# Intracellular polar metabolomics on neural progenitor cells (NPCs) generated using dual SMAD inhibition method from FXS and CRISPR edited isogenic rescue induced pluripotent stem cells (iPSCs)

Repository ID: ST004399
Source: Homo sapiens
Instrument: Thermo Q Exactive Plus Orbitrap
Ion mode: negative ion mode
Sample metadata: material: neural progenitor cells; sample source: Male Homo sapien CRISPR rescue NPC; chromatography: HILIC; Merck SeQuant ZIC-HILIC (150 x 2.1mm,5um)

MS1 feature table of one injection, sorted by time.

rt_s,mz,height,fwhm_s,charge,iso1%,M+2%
475,292.073,7.8e4,10,-,-,-
476,259.816,1.7e5,5,-,-,-
476,242.080,1.3e5,13,-,-,-
476,151.039,1.2e5,34,-,-,-
476,275.000,9.0e4,21,-,-,-
476,353.090,8.4e4,15,-,-,-
476,255.822,4.2e5,5,-,-,-
476,257.819,3.8e5,6,-,-,-
478,124.039,6.4e5,68,-,-,-
478,357.142,3.5e5,14,1,17,-
478,135.030,1.3e5,6,-,-,-
478,74.992,9.7e4,16,-,-,-
478,94.970,7.8e4,6,-,-,-
478,481.114,1.1e5,17,1,19,-
479,479.118,3.6e5,16,-,-,-
479,318.096,1.8e5,10,-,-,-
479,188.020,1.1e5,7,-,-,-
479,139.039,9.8e4,20,-,-,-
479,157.086,9.3e4,6,-,-,-
480,130.061,7.9e5,13,-,-,-
480,171.005,4.8e5,13,-,-,-
480,307.115,3.2e5,11,-,-,-
480,310.126,1.8e5,9,-,-,-
480,215.024,1.5e5,7,-,-,-
480,256.095,1.4e5,10,-,-,-
480,383.052,1.3e5,13,-,-,-
480,173.957,1.2e5,13,-,-,-
480,156.066,1.1e5,23,-,-,-
480,239.023,1.1e5,24,-,-,-
482,293.010,7.0e5,19,1,8,40
482,766.109,1.9e5,16,-,-,-
482,141.979,1.7e5,17,-,-,-
482,89.036,1.5e5,20,-,-,-
482,148.990,1.2e5,10,-,-,-
482,428.215,1.0e5,16,1,23,-
482,116.927,1.0e5,9,-,-,-
482,283.114,9.0e4,7,-,-,-
482,91.039,8.5e4,14,-,-,-
482,194.905,7.9e4,16,-,-,-
483,159.067,8.6e5,6,-,-,-
